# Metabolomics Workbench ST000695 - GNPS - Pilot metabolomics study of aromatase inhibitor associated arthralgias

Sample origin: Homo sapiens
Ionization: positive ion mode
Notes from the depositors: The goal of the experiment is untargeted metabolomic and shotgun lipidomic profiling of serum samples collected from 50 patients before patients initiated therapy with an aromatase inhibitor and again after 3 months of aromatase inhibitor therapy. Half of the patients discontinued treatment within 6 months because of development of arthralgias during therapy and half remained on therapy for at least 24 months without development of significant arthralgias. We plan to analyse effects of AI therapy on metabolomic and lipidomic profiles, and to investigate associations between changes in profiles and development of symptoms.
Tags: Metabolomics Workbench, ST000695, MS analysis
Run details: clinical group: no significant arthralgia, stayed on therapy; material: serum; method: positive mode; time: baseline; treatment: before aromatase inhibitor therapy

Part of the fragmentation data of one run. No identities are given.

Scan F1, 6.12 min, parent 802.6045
mz_array: [146.9824,184.0735,219.1743,220.1779,597.4858,619.4705,743.4615,744.5527,780.5516,781.5550,782.5710,785.5316]
intensity_array: [4,26,15,7,9,95,100,89,15,11,4,4]

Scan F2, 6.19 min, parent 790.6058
mz_array: [184.0735,369.3527,404.3879,732.5540,756.5513,757.5557]
intensity_array: [23,12,5,100,10,8]

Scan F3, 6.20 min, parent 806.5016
mz_array: [86.0982,125.0004,184.0733,184.8497,184.9623,185.0681,185.1685,478.3283,496.3398,550.3294,623.5022,803.9803]
intensity_array: [4,10,100,3,7,2,3,2,6,3,3,24]

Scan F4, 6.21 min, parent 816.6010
mz_array: [184.0736,185.0767,758.5695,806.5677,807.5715,808.5773,809.5803]
intensity_array: [37,4,3,52,100,92,35]

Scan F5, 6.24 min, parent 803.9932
mz_array: [184.0748,185.0780,782.5674,783.5720,784.5779]
intensity_array: [60,6,86,100,32]

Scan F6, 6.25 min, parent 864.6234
mz_array: [184.0750,806.5687,864.6225]
intensity_array: [10,100,12]

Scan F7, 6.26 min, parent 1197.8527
mz_array: [184.0745,782.5694,783.5719,784.5740,806.5693,807.5734,808.5753,1197.8448]
intensity_array: [10,46,25,2,100,53,6,3]

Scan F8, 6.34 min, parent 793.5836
mz_array: [124.9994,184.0733,185.0759,621.4894,758.5689,759.5697,760.5747,761.5838,780.5333,780.5655,782.5648,783.5657,784.5699,785.5846,786.6031,793.5913]
intensity_array: [1,23,3,1,6,7,7,3,1,2,11,2,2,2,1,100]

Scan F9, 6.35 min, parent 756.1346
mz_array: [86.1011,125.0011,166.0719,184.0741,185.0758]
intensity_array: [3,3,2,100,6]

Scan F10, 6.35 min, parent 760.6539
mz_array: [86.0979,125.0003,184.0732,185.0761,186.0780,758.1321]
intensity_array: [3,6,100,57,31,13]

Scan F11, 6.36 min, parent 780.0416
mz_array: [184.0732,185.0774,575.5050,597.4825,721.4770,758.5682,759.5737,760.5746]
intensity_array: [41,4,2,4,7,78,100,44]

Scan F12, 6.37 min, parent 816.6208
mz_array: [184.0732,758.5688,816.6196]
intensity_array: [14,100,15]

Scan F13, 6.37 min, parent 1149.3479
mz_array: [184.0730,758.5684,759.5697,780.5490,781.5545,782.5668,783.5714,1149.3427]
intensity_array: [8,100,15,7,6,48,5,4]

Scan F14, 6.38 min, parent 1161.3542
mz_array: [184.0729,758.5676,759.5705,760.5802,780.5475,781.5574,782.5679,783.5662,804.5457,805.5409,806.5668,807.5723,1161.3446]
intensity_array: [10,99,15,4,9,9,100,13,6,5,26,3,12]

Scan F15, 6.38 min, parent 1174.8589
mz_array: [184.0730,758.5676,759.5728,760.5795,780.5454,781.5484,782.5690,783.5724,784.5767,806.5710,808.5825,809.5859,832.5851,833.5834,1174.8481]
intensity_array: [16,100,50,7,2,3,55,30,5,2,54,26,26,11,5]

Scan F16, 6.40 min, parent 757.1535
mz_array: [124.9951,184.0730,185.0781,754.5376]
intensity_array: [3,100,9,7]

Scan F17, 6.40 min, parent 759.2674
mz_array: [86.0981,125.0002,184.0730,185.0758,757.1318]
intensity_array: [4,7,100,29,9]

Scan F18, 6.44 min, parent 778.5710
mz_array: [184.0732,579.5327,637.5156,758.5679,759.5688,778.5681]
intensity_array: [34,5,2,59,4,100]

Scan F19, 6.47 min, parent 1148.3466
mz_array: [184.0717,597.4871,718.5853,721.4720,746.5652,747.5562,747.5904,758.5685,759.5718,760.5761,780.5526,781.5460,782.5691,784.5832,786.5724,808.5588,1148.3495]
intensity_array: [10,3,3,4,23,2,2,100,13,4,57,9,2,12,2,2,26]

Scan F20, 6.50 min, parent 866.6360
mz_array: [184.0737,808.5867,866.6412]
intensity_array: [10,100,17]

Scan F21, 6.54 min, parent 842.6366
mz_array: [184.0734,784.5844,842.6348]
intensity_array: [12,100,15]

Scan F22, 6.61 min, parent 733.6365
mz_array: [125.0004,184.0742,185.0773,186.0782,715.6028,731.2545]
intensity_array: [2,100,29,11,5,2]

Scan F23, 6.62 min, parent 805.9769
mz_array: [184.0740,185.0774,623.5015,747.4955,784.5822,785.5861,786.5885]
intensity_array: [49,4,4,4,95,100,22]

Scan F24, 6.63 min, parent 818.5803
mz_array: [184.0737,185.0766,186.0784,635.4987,759.4973,759.5715,760.5736,784.5819,785.5858,806.5720,808.5844,809.5845,810.5906,811.5975,815.9736]
intensity_array: [100,8,3,9,8,6,40,17,16,6,40,73,59,35,3]

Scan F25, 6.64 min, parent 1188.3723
mz_array: [184.0746,758.5653,759.5825,766.5701,767.5793,768.5715,772.5736,773.5795,782.5547,784.5805,785.5845,786.5943,792.5806,806.5567,807.5754,808.5810,809.5843,810.5911]
intensity_array: [11,6,3,12,11,2,4,3,2,100,22,4,6,3,4,53,17,8]

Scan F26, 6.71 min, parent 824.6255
mz_array: [184.0735,766.5746]
intensity_array: [19,100]

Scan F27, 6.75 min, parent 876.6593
mz_array: [184.0736,761.5928,818.6049,876.6602]
intensity_array: [10,3,100,16]

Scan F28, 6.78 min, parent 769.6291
mz_array: [184.0734,185.0762,760.5836,761.5873,762.5887]
intensity_array: [65,11,100,89,5]

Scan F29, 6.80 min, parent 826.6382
mz_array: [184.0735,768.5918,826.6401]
intensity_array: [13,100,25]

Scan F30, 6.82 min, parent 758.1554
mz_array: [184.0734,185.0760]
intensity_array: [100,3]

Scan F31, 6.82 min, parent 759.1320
mz_array: [125.0003,184.0735,185.0766]
intensity_array: [3,100,11]

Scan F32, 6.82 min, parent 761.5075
mz_array: [86.0979,125.0002,184.0733,185.0762,496.3390,497.3393,759.1451]
intensity_array: [4,8,100,42,3,3,14]

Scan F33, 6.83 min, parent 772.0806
mz_array: [124.9982,184.0731,185.0760,504.3401,599.4961,599.5148,600.4991,723.4932,724.4958,759.1747,760.5808,761.5900,762.5892,766.5785,772.0771]
intensity_array: [3,100,7,2,5,2,5,7,8,2,60,44,6,6,15]

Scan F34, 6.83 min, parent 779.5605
mz_array: [184.0742,478.3320,479.3321,504.3419,577.5147,577.5314,596.5247,596.5517,638.5503,651.4372,720.5312,739.4575,744.6143,760.5815,760.6295,761.5843,761.6072,779.5620]
intensity_array: [7,9,1,7,2,2,5,2,3,6,8,2,1,19,2,3,4,100]

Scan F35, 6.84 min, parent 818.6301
mz_array: [184.0734,760.5842]
intensity_array: [19,100]

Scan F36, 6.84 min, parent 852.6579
mz_array: [184.0738,794.6029,835.6183,852.6599]
intensity_array: [10,100,2,13]

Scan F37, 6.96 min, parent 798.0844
mz_array: [184.0732,185.0743,502.3271,603.5339,604.5422,625.5133,626.5198,749.5043,750.5102,768.5947,786.5986,787.6021,788.6042,789.6024,790.6180,792.5826,798.0884]
intensity_array: [63,3,2,4,2,10,5,14,7,5,100,65,7,4,3,8,17]

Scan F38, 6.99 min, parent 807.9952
mz_array: [184.0738,185.0771,625.5156,749.5112,786.6021,787.6053,788.6053]
intensity_array: [57,5,2,2,87,100,28]

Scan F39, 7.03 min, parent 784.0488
mz_array: [184.0734,185.0744,761.5820,762.5923,763.6011,780.5601]
intensity_array: [100,4,5,9,3,2]

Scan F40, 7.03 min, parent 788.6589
mz_array: [124.9998,184.0734,185.0766,186.0781,786.0709]
intensity_array: [4,100,48,20,10]

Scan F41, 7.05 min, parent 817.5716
mz_array: [184.0738,502.3282,503.3232,506.3544,526.3314,627.5593,675.4420,758.5283,759.5739,759.6191,786.6107,787.6002,788.6028,809.5816,810.6013,811.5945,811.6142,812.6089]
intensity_array: [62,15,11,22,13,12,11,36,100,17,14,16,15,10,33,13,12,13]

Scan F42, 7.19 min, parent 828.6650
mz_array: [184.0731,185.0770,645.4833,768.5890,769.4930,770.6043,810.5947,810.6324,812.6234,828.6630]
intensity_array: [18,2,1,2,1,25,1,1,1,100]

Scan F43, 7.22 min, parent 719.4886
mz_array: [59.0622,184.0734,185.0756,480.3419,578.5266,719.4910]
intensity_array: [6,79,15,2,5,100]

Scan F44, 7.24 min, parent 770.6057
mz_array: [184.0733,364.2610,407.3202,629.5483,711.5287,768.1273,770.6025]
intensity_array: [19,1,1,19,1,1,100]

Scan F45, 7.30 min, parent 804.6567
mz_array: [184.0736,746.6060,804.6523]
intensity_array: [13,100,21]

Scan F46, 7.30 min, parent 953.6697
mz_array: [184.0737,759.6374,953.6651]
intensity_array: [14,100,17]

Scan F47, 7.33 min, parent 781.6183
mz_array: [184.0742,185.0742,579.5349,598.5541,612.5392,638.5508,639.5533,640.5687,722.5433,759.6290,760.6210,779.1121,781.6122]
intensity_array: [7,1,4,12,1,1,1,4,20,1,1,1,100]

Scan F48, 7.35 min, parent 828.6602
mz_array: [184.0736,385.2731,444.3250,687.5532,687.5815,769.5145,770.6038]
intensity_array: [20,6,4,2,3,2,100]

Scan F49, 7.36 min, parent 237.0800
mz_array: [88.9380,98.9772,114.9520,116.9688,134.9794,152.9896,195.0370,237.0833]
intensity_array: [6,2,4,100,8,3,95,41]

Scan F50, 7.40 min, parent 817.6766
mz_array: [184.0740,185.0785,465.3365,634.6231,655.6038,758.5085,758.5765,758.6268,759.5654,759.6331,788.0930,811.6292,811.6597,817.6668]
intensity_array: [26,1,2,1,1,1,1,1,10,47,1,1,3,100]

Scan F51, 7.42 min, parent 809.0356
mz_array: [125.0031,146.9831,184.0743,185.0700,624.5720,625.5104,625.5746,748.5574,749.5159,749.5543,750.5531,762.5930,784.5766,788.5883,788.6221,789.5793,789.6110,789.6270]
intensity_array: [2,4,100,4,9,7,41,6,3,51,3,4,3,15,52,3,9,10]

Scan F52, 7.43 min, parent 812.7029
mz_array: [86.0985,125.0009,184.0740,185.0769,794.6597,810.0595]
intensity_array: [2,5,100,35,14,9]

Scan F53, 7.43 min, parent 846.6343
mz_array: [184.0744,788.6156]
intensity_array: [12,100]

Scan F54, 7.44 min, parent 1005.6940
mz_array: [184.0741,811.6677,1005.6953]
intensity_array: [12,100,18]

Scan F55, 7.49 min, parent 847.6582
mz_array: [184.0737,788.6160,789.6202,847.6685]
intensity_array: [10,7,100,22]

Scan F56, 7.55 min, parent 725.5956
mz_array: [59.0629,195.0326,361.2722,364.2600,429.3744,531.4467,542.4767,651.1708,651.2099,665.4670,665.5168,666.4759,666.4958,667.2151,667.2414,690.4896]
intensity_array: [100,8,6,9,10,6,16,5,19,5,7,18,6,10,53,6]

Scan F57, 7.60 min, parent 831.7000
mz_array: [184.0734,773.6508,831.6935]
intensity_array: [32,57,100]

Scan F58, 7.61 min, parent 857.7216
mz_array: [184.0728,797.6410,799.6643,857.7115]
intensity_array: [16,2,100,14]

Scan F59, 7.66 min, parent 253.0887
mz_array: [59.0628,88.9385,116.9680,134.9792,195.0365,253.0899]
intensity_array: [43,3,65,5,100,11]

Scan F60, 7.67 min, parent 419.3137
mz_array: [59.0642,71.0856,127.1443,149.0225,162.9462,162.9567,195.0393,240.0315,275.1585,293.1805,314.9898,315.0159,384.2846,387.1950,402.3707,410.3001,419.3129]
intensity_array: [2,2,9,17,6,1,11,5,3,7,13,5,6,6,2,10,100]

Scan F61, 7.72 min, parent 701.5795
mz_array: [59.0629,184.0753,383.1501,439.2007,495.2595,495.2726,666.5560,666.5910,701.5809]
intensity_array: [16,5,1,1,1,2,4,2,100]

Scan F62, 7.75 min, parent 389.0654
mz_array: [116.9681,134.9784,152.9899,195.0361,371.0551,389.0669]
intensity_array: [26,4,2,100,24,7]

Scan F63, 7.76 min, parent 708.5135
mz_array: [439.1971,461.0764,495.2407,495.2676,551.3250,607.3635,607.3843,651.2092,663.4530,667.2325,708.5069]
intensity_array: [9,2,2,24,28,3,41,8,86,42,100]

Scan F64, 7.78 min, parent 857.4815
mz_array: [184.0732,195.0358,799.6629,857.4834]
intensity_array: [15,5,100,12]

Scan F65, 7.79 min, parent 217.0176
mz_array: [55.0569,56.9125,83.0479,83.0545,98.9766,111.0436,115.9625,127.0802,155.0727,157.0165,157.9747,173.0794,175.9832,199.0943,199.1006,217.0184]
intensity_array: [6,1,3,1,3,8,2,2,10,1,1,11,4,2,3,100]

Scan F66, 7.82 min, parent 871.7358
mz_array: [184.0739,813.6820,871.7356]
intensity_array: [16,100,12]

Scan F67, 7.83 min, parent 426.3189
mz_array: [59.0530,86.0994,87.0456,101.0617,118.9194,162.9459,180.9623,184.0759,217.1504,240.0319,264.2676,307.2013,321.2062,409.2315,409.2454,409.2795,417.3129,426.3213]
intensity_array: [1,1,1,5,2,9,1,1,1,2,9,1,2,1,1,13,13,100]

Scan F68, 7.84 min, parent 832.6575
mz_array: [184.0736,517.8468,612.6108,630.6217,652.6234,670.6326,774.6378,787.6627,792.5518,803.1187,813.6667,814.6766,832.6589]
intensity_array: [11,1,3,3,2,3,65,1,1,3,2,2,100]

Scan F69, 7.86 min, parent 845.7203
mz_array: [184.0739,787.5933,787.6693,845.7189]
intensity_array: [18,3,100,13]

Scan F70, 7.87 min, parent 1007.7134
mz_array: [184.0740,813.6845,1007.7093]
intensity_array: [12,100,21]

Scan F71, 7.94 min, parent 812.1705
mz_array: [184.0732,264.2686,265.2737,613.6129,630.6161,631.6213,649.6393,752.5927,776.5906,777.5974,787.6630,787.6938,788.6728,793.6746,794.6808,809.6498,810.6544,812.1652]
intensity_array: [59,24,19,11,7,44,6,6,12,12,19,6,26,100,26,40,25,18]

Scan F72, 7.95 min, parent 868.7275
mz_array: [59.0626,184.0733,264.2717,612.6105,630.6178,792.6683,810.5994,810.6808,810.7183,835.6716,868.7305]
intensity_array: [2,4,2,1,6,11,26,3,1,1,100]

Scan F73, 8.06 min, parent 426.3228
mz_array: [86.1005,87.0495,101.0590,162.9472,217.1379,217.1503,222.0219,240.0251,264.2663,275.1913,293.1902,408.3193,409.2829,417.3131,417.3214,426.3164]
intensity_array: [1,2,5,13,1,4,5,4,3,2,2,2,25,1,6,100]

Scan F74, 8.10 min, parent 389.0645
mz_array: [116.9684,134.9790,195.0362,371.0557,389.0662]
intensity_array: [27,3,100,19,7]
